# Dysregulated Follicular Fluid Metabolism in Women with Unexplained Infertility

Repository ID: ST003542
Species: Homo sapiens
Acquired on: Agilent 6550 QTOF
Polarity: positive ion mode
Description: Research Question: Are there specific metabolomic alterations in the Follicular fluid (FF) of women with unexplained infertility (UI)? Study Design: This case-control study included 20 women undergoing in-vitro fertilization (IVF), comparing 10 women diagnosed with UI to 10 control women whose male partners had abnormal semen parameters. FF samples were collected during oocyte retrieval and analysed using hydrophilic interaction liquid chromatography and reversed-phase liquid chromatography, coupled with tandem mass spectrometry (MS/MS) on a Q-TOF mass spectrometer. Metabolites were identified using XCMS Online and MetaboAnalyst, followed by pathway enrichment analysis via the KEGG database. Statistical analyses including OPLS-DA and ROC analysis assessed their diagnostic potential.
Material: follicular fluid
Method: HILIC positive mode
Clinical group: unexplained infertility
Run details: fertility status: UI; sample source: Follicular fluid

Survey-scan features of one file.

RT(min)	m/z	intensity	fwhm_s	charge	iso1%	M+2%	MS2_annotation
4.74	112.894	1.0e4	34	-	-	-
4.74	453.273	9.1e3	198	-	-	-
4.74	391.196	9.0e3	25	-	-	-
4.74	568.340	8.8e3	31	-	-	-
4.74	481.312	8.5e3	64	-	-	-
4.74	552.349	8.5e3	59	-	-	-
4.81	230.184	1.0e4	37	1	19	-
4.81	548.313	1.0e4	55	1	35	-
4.81	575.486	8.8e3	30	1	41	-
4.86	285.098	5.1e5	16	1	15	7
4.86	188.069	4.0e5	16	1	10	-
4.86	247.142	3.3e5	16	1	14	1
4.86	118.063	7.1e4	16	-	-	-
4.86	144.079	5.7e4	16	1	12	-
4.86	524.366	5.4e4	28	1	28	-	LPC 18:0, C26H54NO7P [M+H]+
4.86	146.058	4.5e4	16	1	9	-
4.86	226.024	4.2e4	16	1	10	-
4.86	544.334	2.5e4	27	1	29	-
4.86	306.190	2.3e4	16	-	-	-
4.86	170.058	1.9e4	16	-	-	-
4.86	308.182	1.7e4	31	1	23	-
4.86	582.291	1.4e4	20	-	-	-
4.86	117.056	1.2e4	19	-	-	-
4.86	546.347	1.2e4	27	1	48	38
4.86	143.071	1.2e4	19	-	-	-
4.86	286.136	1.1e4	20	-	-	-
4.86	115.053	8.8e3	19	-	-	-
4.95	496.336	5.5e5	24	1	26	5	LPC 16:0, C24H50NO7P [M+H]+
4.95	520.335	1.2e5	24	1	23	-
4.95	558.291	1.0e5	16	1	25	-
4.95	522.349	5.5e4	28	1	24	-	LPC 18:1, C26H52NO7P [M+H]+
4.95	562.323	5.3e4	20	1	27	-
4.95	560.306	5.0e4	16	1	27	-
4.95	494.318	1.5e4	30	1	36	-
4.95	260.183	1.5e4	26	1	17	-
5.00	534.292	6.8e5	22	1	25	9
5.00	206.980	3.8e5	18	-	-	-
5.00	208.978	4.3e4	13	-	-	-
5.00	265.021	2.8e4	18	-	-	-
5.00	374.901	1.8e4	13	-	-	-
5.00	532.275	1.4e4	16	1	37	-
5.00	618.251	1.3e4	12	-	-	-
5.00	468.303	1.0e4	34	-	-	-
5.07	206.884	1.0e4	31	-	-	-
5.17	521.247	2.2e4	40	-	-	-
5.17	290.844	1.9e4	31	-	-	-
5.17	479.296	1.3e4	64	1	33	-
5.17	122.923	1.2e4	34	-	-	-
5.17	464.227	1.1e4	39	-	-	-
5.17	578.307	8.7e3	43	-	-	-
5.24	192.964	4.7e4	12	-	-	-
5.24	450.210	4.3e4	40	1	23	14
5.24	246.167	2.5e4	27	-	-	-
5.24	564.290	1.9e4	34	1	30	16
5.24	382.245	1.1e4	59	1	29	-
5.24	635.328	1.1e4	40	1	37	20
5.32	158.116	2.7e6	27	1	7	1
5.32	196.072	1.3e6	27	1	7	6
5.32	379.174	4.9e4	36	1	21	11
5.32	493.253	1.8e4	32	1	30	16
5.32	408.260	1.1e4	40	1	32	-
5.32	353.181	9.9e3	21	-	-	-
5.32	280.150	9.7e3	18	1	31	-
5.38	212.849	2.8e4	39	-	-	-
5.38	180.097	2.7e4	29	-	-	-
5.38	465.280	2.0e4	43	1	33	-
5.38	607.335	1.1e4	32	-	-	-
5.38	536.311	1.1e4	25	1	41	-
5.38	469.311	8.7e3	59	1	39	-
5.38	349.079	8.6e3	67	-	-	-
5.45	363.200	3.2e4	25	-	-	-
5.45	394.244	2.8e4	35	1	23	10
5.45	455.296	2.2e4	35	1	28	-
5.45	477.279	1.2e4	36	-	-	-
5.45	406.242	1.0e4	31	1	30	-
5.45	508.322	9.5e3	40	-	-	-
5.45	160.179	9.4e3	48	-	-	-
5.45	520.322	9.0e3	25	-	-	-
5.45	505.268	8.7e3	25	-	-	-
5.45	364.195	8.7e3	27	-	-	-
5.45	522.338	8.6e3	42	1	41	-
5.53	341.218	6.4e4	29	1	16	5
5.53	412.255	2.8e4	43	-	-	-
5.53	427.300	1.5e4	17	-	-	-
5.53	569.374	1.5e4	25	1	34	-
5.53	526.333	1.3e4	43	1	34	-
5.53	384.260	1.3e4	48	1	32	-
5.53	200.184	1.2e4	39	-	-	-
5.53	583.390	1.2e4	38	-	-	-
5.53	512.353	1.2e4	28	-	-	-
5.53	271.221	9.3e3	67	-	-	-
5.53	640.412	9.1e3	38	-	-	-
5.53	314.263	8.7e3	33	-	-	-
5.59	182.056	5.7e5	16	1	7	7
5.59	232.152	1.2e5	25	1	12	-
5.59	304.207	1.5e4	16	-	-	-
5.59	113.106	9.1e3	45	-	-	-
5.66	282.117	3.1e4	16	-	-	-
5.66	350.170	2.3e4	45	1	21	-
5.66	150.076	2.1e4	16	-	-	-
5.66	320.160	1.5e4	36	1	20	-
5.66	336.155	1.3e4	45	1	20	-
5.66	196.875	9.6e3	29	-	-	-
5.72	144.100	3.8e6	20	1	6	1
5.72	302.194	3.9e5	16	1	16	-
5.72	279.134	3.6e4	41	1	16	-
5.72	241.152	1.7e4	15	-	-	-
5.72	111.052	1.4e4	29	-	-	-
5.72	334.176	9.1e3	45	1	25	-
5.80	118.086	1.1e7	15	1	6	1
5.80	156.040	7.1e5	19	1	5	6
5.80	229.153	1.9e5	15	1	12	-
5.80	218.136	9.0e4	12	-	-	-	C10H20NO4+
5.80	132.100	1.5e4	16	-	-	-
5.80	419.271	1.1e4	12	-	-	-
5.86	370.413	1.1e6	13	1	25	-
5.86	296.329	9.5e4	13	-	-	-
5.86	166.082	7.5e4	29	1	9	-
5.86	363.200	5.1e4	17	-	-	-
5.86	131.116	4.4e4	17	-	-	-
5.86	164.928	3.2e4	13	-	-	-
5.86	235.058	3.0e4	17	-	-	-
5.86	498.337	1.6e4	17	-	-	-
5.86	449.285	1.6e4	61	-	-	-
5.86	283.160	1.3e4	13	-	-	-
5.86	569.374	1.2e4	17	-	-	-
5.86	563.360	9.5e3	56	-	-	-
5.91	140.067	1.4e6	18	1	5	-
5.91	257.145	2.6e5	18	1	10	-
6.01	634.870	1.3e4	49	-	-	-
6.01	566.883	1.3e4	52	1	12	-
6.01	770.845	1.3e4	49	-	-	-
6.09	838.831	1.4e4	49	-	-	-
6.09	974.805	1.2e4	44	-	-	-
6.18	906.818	1.4e4	49	1	13	-
6.24	362.923	2.5e4	52	-	-	-
6.34	176.064	1.7e4	19	-	-	-
6.41	226.949	9.8e4	56	1	3	-
6.41	158.962	4.7e4	56	-	-	-
6.41	430.910	2.8e4	52	1	8	-
6.41	191.027	8.8e3	19	-	-	-
6.56	215.098	4.7e4	19	-	-	-
6.65	164.928	3.7e4	27	-	-	-
6.65	186.910	1.8e4	24	-	-	-
6.72	160.033	1.2e5	18	1	6	-
6.72	162.048	7.9e4	18	-	-	-
6.72	391.195	5.1e4	18	1	20	-
6.72	462.232	3.6e4	18	1	24	-
6.72	376.148	2.6e4	18	-	-	-
6.72	348.153	2.0e4	18	-	-	-
6.72	434.237	2.0e4	18	-	-	-
6.72	405.211	1.8e4	22	1	25	-
6.72	419.190	1.8e4	18	-	-	-
6.72	476.248	1.4e4	18	-	-	-
6.72	474.231	1.3e4	18	-	-	-
6.72	393.212	1.2e4	22	-	-	-
6.72	363.201	1.1e4	27	-	-	-
6.72	431.189	1.0e4	18	-	-	-
6.72	448.254	9.4e3	18	-	-	-
6.72	519.289	9.2e3	18	-	-	-
6.80	320.159	6.8e4	22	1	17	-
6.80	305.111	6.7e4	18	-	-	-
6.80	203.050	5.6e4	17	-	-	-
6.80	234.074	5.1e4	18	-	-	-
6.80	188.173	3.6e4	22	-	-	-
6.80	298.176	3.5e4	17	-	-	-
6.80	182.077	3.5e4	17	-	-	-
6.80	369.213	3.4e4	17	-	-	-
6.80	350.171	2.5e4	26	1	24	-
6.80	440.249	2.2e4	17	-	-	-
6.80	533.268	2.0e4	18	-	-	-
6.80	322.176	1.9e4	22	1	19	-
6.80	308.161	1.8e4	22	-	-	-
6.80	245.183	1.8e4	17	-	-	-
6.80	336.155	1.7e4	26	1	19	-
6.80	505.274	1.6e4	18	-	-	-
6.80	245.072	1.6e4	17	-	-	-
6.80	324.191	1.2e4	17	-	-	-
6.80	379.197	1.1e4	22	-	-	-
6.80	511.286	1.1e4	25	-	-	-
6.80	547.284	1.0e4	18	-	-	-
6.80	412.254	1.0e4	13	-	-	-
6.80	383.229	1.0e4	30	-	-	-
6.80	454.265	1.0e4	13	-	-	-
6.80	422.239	9.7e3	18	-	-	-
6.80	452.249	9.5e3	25	-	-	-
6.80	421.207	9.4e3	22	-	-	-
6.80	483.291	9.1e3	13	-	-	-
6.80	424.254	8.8e3	13	-	-	-
6.80	171.148	8.6e3	21	-	-	-
6.80	395.229	8.5e3	17	-	-	-
6.86	204.121	2.1e6	17	1	9	1	C9H18NO4+
6.86	116.070	6.7e5	17	1	6	-
6.86	203.148	5.9e4	17	-	-	-
6.86	212.093	4.6e4	17	-	-	-
6.86	297.145	3.3e4	17	1	18	-
6.86	283.129	3.3e4	17	-	-	-
6.86	145.048	2.5e4	12	-	-	-
6.86	136.074	1.5e4	17	-	-	-
6.86	293.167	1.4e4	24	-	-	-
6.86	143.080	1.4e4	17	-	-	-
6.86	188.137	1.2e4	37	-	-	-
6.86	248.147	1.1e4	17	-	-	-
6.93	276.141	9.1e4	19	1	13	-
6.93	294.152	5.6e4	19	1	11	-	C12H24NO7+
6.93	135.045	1.5e4	16	-	-	-
6.93	194.115	1.3e4	26	-	-	-
6.93	275.091	9.2e3	12	-	-	-
6.93	316.134	9.1e3	12	-	-	-
7.00	102.090	1.3e5	16	1	7	-
7.00	103.037	7.3e4	16	-	-	-
7.00	184.092	2.1e4	16	-	-	-
7.06	132.075	3.8e6	19	1	4	-
7.06	160.132	2.5e5	15	-	-	-
7.06	219.081	1.4e4	18	-	-	-
7.13	162.112	1.3e7	22	1	19	2	C7H16NO3+
7.13	146.116	4.2e5	18	-	-	-
7.13	229.153	4.1e5	14	1	11	-
7.13	188.101	4.6e4	22	1	9	-	C7H14N3O3+
7.13	367.147	3.9e4	18	-	-	-
7.13	310.126	3.6e4	18	1	18	-
7.13	114.064	3.5e4	22	-	-	-
7.13	241.152	3.1e4	19	1	14	-
7.13	328.136	2.2e4	18	1	23	-
7.13	349.136	1.7e4	15	-	-	-
7.13	160.106	1.6e4	14	-	-	-
7.17	175.117	2.6e6	25	1	6	-	C6H15N4O2+
7.17	235.059	5.4e5	15	1	10	3
7.17	260.110	7.5e4	15	-	-	-
7.17	249.074	6.0e4	18	1	12	-
7.17	158.090	5.4e4	25	1	9	-
7.17	278.121	5.0e4	15	-	-	-	C11H20NO7+
7.17	146.091	4.6e4	10	-	-	-
7.17	161.127	4.2e4	17	-	-	-
7.17	120.064	3.3e4	10	-	-	-
7.17	455.114	2.9e4	15	1	24	-
7.17	144.101	2.9e4	18	-	-	-
7.17	609.275	1.7e4	25	1	35	9
7.17	229.116	1.3e4	21	-	-	-
7.17	262.069	1.3e4	18	-	-	-
7.17	275.099	1.3e4	18	-	-	-
7.17	174.086	1.1e4	29	-	-	-
7.17	365.102	1.1e4	13	-	-	-
7.17	316.183	9.5e3	15	-	-	-
7.17	204.066	9.1e3	18	-	-	-
7.17	114.101	8.8e3	29	-	-	-
7.17	158.115	8.5e3	33	-	-	-
7.24	129.065	2.9e6	13	-	-	-
7.24	262.127	6.8e5	11	1	11	-	C11H20NO6+
7.24	280.137	3.3e5	11	1	11	-	C11H22NO7+
7.24	118.060	1.5e5	13	-	-	-
7.24	244.115	9.2e4	11	1	12	-
7.24	124.086	8.5e4	21	1	7	-
7.24	118.085	8.1e4	25	1	6	-	C5H12NO2+
7.24	216.121	7.3e4	11	1	10	-
7.24	189.132	6.2e4	29	-	-	-
7.24	212.093	5.0e4	21	1	12	-
7.24	189.157	4.5e4	33	1	11	-
7.24	283.131	3.4e4	27	1	17	-
7.24	312.108	2.9e4	13	-	-	-
7.24	294.098	2.8e4	13	-	-	-
7.24	302.118	2.0e4	11	-	-	-
7.24	234.131	1.9e4	11	-	-	-
7.24	279.134	1.9e4	48	-	-	-
7.24	276.088	1.8e4	13	-	-	-
7.24	354.166	1.6e4	30	-	-	-
7.24	191.074	1.3e4	21	-	-	-
7.24	333.106	1.1e4	18	-	-	-
7.24	109.075	9.6e3	25	-	-	-
7.24	295.129	9.5e3	18	1	16	-
7.24	191.137	8.7e3	17	-	-	-
7.30	170.090	2.8e5	17	1	7	-
7.30	147.111	1.1e5	17	-	-	-
7.30	298.177	2.0e4	21	-	-	-
7.30	369.213	2.0e4	23	1	24	-
7.30	253.119	1.5e4	18	-	-	-
7.30	352.186	1.4e4	27	-	-	-
7.30	440.249	1.3e4	23	1	32	-
7.30	423.223	1.1e4	27	1	24	-
7.30	326.171	1.1e4	27	1	23	-
7.30	308.161	9.8e3	27	-	-	-
7.30	397.208	9.5e3	27	1	25	-
7.35	130.049	4.1e6	17	1	5	-	C5H8NO3+
7.35	147.075	1.3e6	17	1	5	-
7.35	111.043	5.4e4	23	-	-	-
7.35	101.070	4.1e4	17	-	-	-
7.35	102.053	3.7e4	21	-	-	-
7.35	117.089	2.8e4	43	-	-	-
7.42	190.117	6.8e4	13	-	-	-
7.42	337.168	5.2e4	13	1	20	-
7.42	151.046	2.6e4	11	-	-	-
7.42	264.117	2.6e4	23	-	-	-
7.42	247.138	1.1e4	11	-	-	-
7.48	258.108	2.7e6	10	1	8	-	C8H21NO6P+
7.48	156.075	5.4e5	13	1	6	-
7.48	385.173	4.9e5	9	-	-	-
7.48	104.106	3.8e5	10	-	-	-
7.48	110.070	3.8e5	13	-	-	-
7.52	394.172	1.1e5	9	1	16	-
7.52	413.214	9.6e4	9	-	-	-
7.52	277.059	8.2e4	9	1	9	11
7.52	371.192	1.4e4	9	-	-	-
7.52	604.204	1.1e4	9	-	-	-
7.52	503.191	8.6e3	17	-	-	-
7.64	953.396	2.3e5	16	1	39	21
7.67	715.299	4.8e5	21	1	27	15
7.71	975.379	7.8e5	21	1	39	26
7.77	239.107	1.5e7	25	-	-	-
7.77	477.203	9.3e6	24	1	23	11	C16H37N4O8S2+
7.77	240.107	3.1e6	24	-	-	-
7.77	499.183	2.3e6	13	1	18	9
7.77	737.281	1.5e6	13	1	28	17
7.77	241.103	1.4e6	24	1	8	1
7.77	221.093	1.6e5	24	1	8	-
7.77	759.261	1.0e5	11	1	27	-
7.77	131.116	6.8e4	38	1	6	-
7.77	997.357	4.9e4	13	1	36	23
7.77	481.199	3.5e4	24	-	-	-
7.77	237.088	3.2e4	28	1	12	-
7.77	195.077	3.0e4	24	-	-	-
7.77	152.036	2.1e4	22	-	-	-
7.77	157.132	2.1e4	18	-	-	-
7.77	515.155	2.0e4	16	1	20	-
7.77	192.054	1.5e4	21	-	-	-
7.83	261.086	2.1e6	16	1	8	4
7.83	351.203	2.1e5	14	1	17	5
7.83	277.059	1.5e5	17	1	9	9
7.83	413.214	1.3e5	17	1	17	6
7.83	394.172	1.1e5	19	1	16	5
7.83	283.067	9.3e4	17	1	9	4
7.83	490.202	7.2e4	14	1	19	-
7.83	385.208	7.0e4	14	1	16	6
7.83	521.163	6.8e4	14	1	20	-
7.83	354.202	2.1e4	19	1	18	-
7.83	781.242	2.1e4	11	-	-	-
7.83	450.189	2.1e4	17	1	23	-
7.83	543.145	2.0e4	10	-	-	-
7.83	589.299	1.7e4	14	-	-	-
7.83	371.192	1.3e4	17	1	17	58
7.83	547.258	1.1e4	16	-	-	-
7.83	467.214	1.0e4	17	-	-	-
7.83	303.163	9.6e3	10	-	-	-
7.88	175.117	4.8e5	52	1	6	-
7.88	234.095	1.7e5	17	-	-	-
7.88	162.110	5.7e4	40	1	9	-
7.88	473.155	4.7e4	17	1	18	10
7.88	216.084	3.7e4	13	-	-	-
7.88	252.105	3.4e4	17	1	11	-
7.88	170.090	1.9e4	48	-	-	-
7.88	189.132	1.4e4	37	-	-	-
7.88	188.090	1.3e4	17	-	-	-
7.88	158.090	1.2e4	51	-	-	-
7.88	369.212	9.2e3	21	-	-	-
7.88	298.176	9.1e3	17	-	-	-
7.88	124.085	8.8e3	64	-	-	-
7.94	156.075	4.3e5	36	1	6	-	C6H9N3O2 [M+H]+
7.94	110.070	2.7e5	36	1	5	-
7.94	266.120	2.3e4	13	1	12	-
7.94	248.110	2.1e4	13	-	-	-
7.94	130.094	1.5e4	29	-	-	-
7.94	147.111	1.3e4	52	-	-	-
7.94	365.199	1.3e4	13	1	23	15
7.99	309.127	1.3e6	14	1	11	2
7.99	291.116	3.9e5	14	1	11	2
7.99	273.106	3.3e5	14	1	12	4
7.99	225.085	8.8e4	18	1	12	-
7.99	208.058	5.1e4	14	1	10	-
7.99	238.069	2.1e4	18	-	-	-
7.99	256.079	2.0e4	14	-	-	-
7.99	331.108	1.6e4	14	-	-	-
7.99	141.064	1.2e4	21	-	-	-
7.99	255.095	1.2e4	18	-	-	-
8.06	220.079	5.4e4	19	-	-	-
8.06	229.116	2.8e4	22	1	13	-
8.06	202.069	2.0e4	19	-	-	-
8.06	116.069	2.0e4	53	1	8	19
8.06	178.057	9.0e3	105	-	-	-
8.12	247.091	2.0e4	16	-	-	-
8.12	264.105	1.8e4	20	-	-	-
8.12	282.115	1.3e4	20	-	-	-
8.25	275.157	1.7e4	15	-	-	-
8.33	250.088	1.2e4	20	-	-	-
8.33	259.090	1.1e4	20	-	-	-
8.37	218.112	9.9e5	16	1	9	-
8.37	147.075	1.9e5	18	1	6	1
8.37	201.085	1.4e5	11	-	-	-
8.37	184.058	3.4e4	16	1	11	-
8.37	262.076	3.0e4	11	-	-	-
8.37	223.072	3.0e4	43	1	9	-
8.37	200.101	1.8e4	11	-	-	-
8.37	111.052	1.6e4	47	-	-	-
8.37	382.033	9.6e3	11	-	-	-
8.37	183.074	9.2e3	11	-	-	-
8.44	337.169	5.7e5	19	1	14	2
8.44	295.147	4.0e4	23	1	12	-
8.44	157.059	3.0e4	19	-	-	-
8.44	293.179	1.9e4	19	1	13	-
8.44	217.127	1.8e4	16	-	-	-
8.44	173.137	1.6e4	19	-	-	-
8.51	332.143	8.7e3	25	1	20	-
